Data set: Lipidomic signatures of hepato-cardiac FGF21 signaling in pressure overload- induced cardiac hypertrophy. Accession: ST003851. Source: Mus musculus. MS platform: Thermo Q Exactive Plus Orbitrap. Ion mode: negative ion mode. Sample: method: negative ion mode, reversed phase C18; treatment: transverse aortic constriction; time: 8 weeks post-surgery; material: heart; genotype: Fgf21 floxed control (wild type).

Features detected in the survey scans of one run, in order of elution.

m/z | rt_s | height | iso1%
313.1650 | 114 | 6.3e4 | -
245.0041 | 114 | 5.9e4 | -
507.1496 | 115 | 4.0e5 | 19
198.8635 | 115 | 4.0e5 | -
161.8928 | 115 | 3.5e5 | -
150.8883 | 115 | 3.2e5 | -
505.1490 | 115 | 2.8e5 | -
504.1508 | 115 | 2.8e5 | -
501.1516 | 115 | 2.7e5 | -
506.1506 | 115 | 2.4e5 | -
503.1498 | 115 | 1.7e5 | -
178.8577 | 115 | 1.6e5 | -
164.8879 | 115 | 1.5e5 | -
667.5328 | 115 | 1.5e5 | -
445.1904 | 115 | 1.5e5 | -
429.1952 | 115 | 1.5e5 | -
177.9074 | 115 | 1.2e5 | -
152.8853 | 115 | 1.1e5 | -
473.2828 | 115 | 9.6e4 | -
212.9972 | 115 | 6.3e4 | -
725.6426 | 115 | 6.3e4 | -
179.8560 | 115 | 6.3e4 | -
244.9035 | 116 | 1.2e5 | -
291.0073 | 116 | 6.3e4 | -
210.8477 | 117 | 7.0e4 | -
415.0214 | 117 | 6.1e4 | -
403.1587 | 118 | 1.3e5 | -
419.1537 | 118 | 7.1e4 | -
218.8772 | 121 | 1.2e5 | -
210.8478 | 121 | 8.6e4 | -
176.8583 | 122 | 8.0e4 | -
554.3831 | 122 | 7.4e4 | 37
210.8477 | 124 | 7.8e4 | -
395.1534 | 126 | 9.4e4 | -
210.8478 | 126 | 7.9e4 | -
379.1588 | 127 | 1.3e5 | -
161.8928 | 128 | 2.8e5 | -
494.3255 | 128 | 9.1e4 | -
244.9035 | 129 | 7.1e4 | -
176.8582 | 129 | 7.0e4 | -
210.8477 | 131 | 7.6e4 | -
161.8928 | 133 | 3.2e5 | -
210.8478 | 133 | 9.3e4 | -
330.8575 | 136 | 2.7e5 | -
218.8772 | 136 | 1.2e5 | -
176.8583 | 139 | 7.6e4 | -
521.1656 | 139 | 7.4e4 | -
218.8772 | 140 | 1.2e5 | -
396.2184 | 143 | 1.0e5 | -
176.8582 | 144 | 7.5e4 | -
161.8928 | 145 | 3.1e5 | -
215.0091 | 147 | 3.0e5 | -
218.8772 | 148 | 1.1e5 | -
161.8928 | 149 | 3.4e5 | -
210.8478 | 150 | 8.5e4 | -
176.8581 | 150 | 6.6e4 | -
622.4094 | 151 | 8.3e4 | 27
218.8772 | 152 | 1.3e5 | -
184.8887 | 154 | 3.8e5 | -
210.8478 | 154 | 8.2e4 | -
161.8928 | 155 | 3.4e5 | -
176.8583 | 155 | 7.7e4 | -
228.8533 | 155 | 6.8e4 | -
189.8880 | 155 | 2.6e5 | -
218.8772 | 155 | 1.4e5 | -
508.3411 | 155 | 7.3e4 | -
441.2036 | 158 | 3.3e5 | 26
374.1726 | 160 | 3.3e5 | 13
330.8576 | 160 | 2.7e5 | -
436.1320 | 160 | 1.4e5 | -
434.1312 | 160 | 1.1e5 | 46
247.8237 | 160 | 1.1e5 | -
359.8460 | 160 | 8.7e4 | -
430.1336 | 160 | 7.3e4 | -
273.0168 | 160 | 6.3e4 | -
433.1326 | 161 | 8.3e4 | -
358.8484 | 161 | 6.4e4 | -
563.0707 | 161 | 6.1e4 | -
355.1588 | 162 | 3.3e5 | -
371.1536 | 162 | 2.1e5 | 21
301.8663 | 162 | 9.7e4 | -
210.8479 | 162 | 9.7e4 | -
433.1132 | 162 | 8.5e4 | -
430.1140 | 162 | 6.7e4 | -
427.1148 | 162 | 6.1e4 | -
158.0810 | 163 | 3.2e5 | -
176.8582 | 163 | 9.0e4 | -
349.8170 | 163 | 6.9e4 | -
215.0091 | 164 | 3.0e5 | -
161.8882 | 166 | 1.2e5 | -
209.8220 | 166 | 7.8e4 | -
309.1747 | 166 | 6.3e4 | -
202.8563 | 167 | 3.4e5 | -
274.8959 | 167 | 3.3e5 | -
161.9124 | 167 | 3.2e5 | -
723.5955 | 167 | 3.0e5 | 46
326.1881 | 167 | 2.8e5 | -
177.9074 | 167 | 2.6e5 | -
573.1468 | 167 | 2.4e5 | -
265.1480 | 167 | 2.3e5 | -
745.6109 | 167 | 2.2e5 | 58
183.9161 | 167 | 2.1e5 | -
259.9009 | 167 | 2.0e5 | -
156.9798 | 167 | 1.9e5 | -
557.1517 | 167 | 1.9e5 | -
197.8557 | 167 | 1.9e5 | -
217.8533 | 167 | 1.7e5 | -
311.1636 | 167 | 1.6e5 | -
227.9065 | 167 | 1.6e5 | -
341.8846 | 167 | 1.5e5 | -
218.8772 | 167 | 1.4e5 | -
151.8884 | 167 | 1.4e5 | -
859.5878 | 167 | 1.3e5 | 56
195.8543 | 167 | 1.3e5 | -
342.8555 | 167 | 1.3e5 | -
226.9086 | 167 | 1.2e5 | -
256.9062 | 167 | 1.2e5 | -
173.8812 | 167 | 1.1e5 | -
170.8320 | 167 | 1.1e5 | -
341.8579 | 167 | 1.1e5 | -
192.8553 | 167 | 1.0e5 | -
182.9183 | 167 | 9.9e4 | -
163.8884 | 167 | 9.5e4 | -
160.8876 | 167 | 7.5e4 | -
228.9049 | 167 | 7.3e4 | -
314.8658 | 167 | 7.1e4 | -
762.6009 | 167 | 6.3e4 | -
275.8958 | 167 | 6.1e4 | -
212.9973 | 167 | 6.1e4 | -
238.9320 | 167 | 5.9e4 | -
353.2009 | 167 | 5.8e4 | -
152.8853 | 169 | 3.5e5 | -
184.8629 | 169 | 2.8e5 | -
312.1724 | 169 | 2.7e5 | -
197.8513 | 169 | 2.2e5 | -
164.8879 | 169 | 1.9e5 | -
162.8872 | 169 | 1.8e5 | -
190.8583 | 169 | 1.6e5 | -
279.1636 | 169 | 1.1e5 | -
355.0201 | 169 | 9.9e4 | -
230.9312 | 169 | 9.5e4 | -
202.8583 | 169 | 9.2e4 | -
166.8899 | 169 | 9.0e4 | -
168.8351 | 169 | 9.0e4 | -
201.8486 | 169 | 8.7e4 | -
196.8780 | 169 | 8.1e4 | -
214.8586 | 169 | 7.8e4 | -
327.1805 | 169 | 7.6e4 | -
297.1464 | 169 | 6.0e4 | -
190.8794 | 169 | 6.0e4 | -
211.8492 | 170 | 6.2e4 | -
210.8478 | 175 | 7.3e4 | -
178.8577 | 178 | 1.8e5 | -
210.8478 | 178 | 8.5e4 | -
184.8887 | 179 | 3.4e5 | -
182.8555 | 180 | 8.5e4 | -
492.3463 | 181 | 2.5e5 | 25
203.8773 | 184 | 8.7e4 | -
494.3619 | 186 | 1.0e5 | -
839.4874 | 187 | 3.4e5 | 56
210.8477 | 187 | 7.7e4 | -
201.8790 | 187 | 1.2e5 | -
180.9724 | 189 | 1.0e5 | -
176.8582 | 190 | 7.9e4 | -
224.8706 | 190 | 6.0e4 | -
815.4877 | 191 | 3.1e5 | 56
219.8747 | 192 | 1.8e5 | -
171.8842 | 192 | 2.9e5 | -
247.8921 | 193 | 1.7e5 | -
236.8414 | 193 | 1.0e5 | -
222.8736 | 193 | 6.1e4 | -
366.8072 | 193 | 5.8e4 | -
184.8887 | 194 | 3.4e5 | -
210.8478 | 194 | 7.7e4 | -
176.8582 | 194 | 7.2e4 | -
204.9395 | 195 | 3.5e5 | -
161.8928 | 196 | 3.4e5 | -
178.8577 | 196 | 1.8e5 | -
207.8777 | 196 | 1.7e5 | -
204.8781 | 196 | 1.2e5 | -
206.8783 | 196 | 8.3e4 | -
339.7881 | 196 | 6.5e4 | -
330.8575 | 197 | 2.8e5 | -
178.9767 | 199 | 7.9e4 | -
184.8887 | 200 | 3.9e5 | -
206.9719 | 200 | 1.0e5 | -
791.4875 | 201 | 2.2e5 | 55
841.5032 | 203 | 6.2e4 | -
650.4408 | 203 | 1.1e5 | -
746.6144 | 203 | 1.1e5 | -
176.8581 | 203 | 5.8e4 | -
767.4876 | 206 | 2.6e5 | 45
407.2479 | 207 | 2.4e5 | -
204.9395 | 212 | 3.8e5 | -
178.8577 | 214 | 1.7e5 | -
176.8583 | 214 | 8.3e4 | -
243.8152 | 214 | 6.2e4 | -
633.4378 | 216 | 8.4e4 | -
399.1847 | 217 | 3.5e5 | -
461.1447 | 217 | 1.7e5 | -
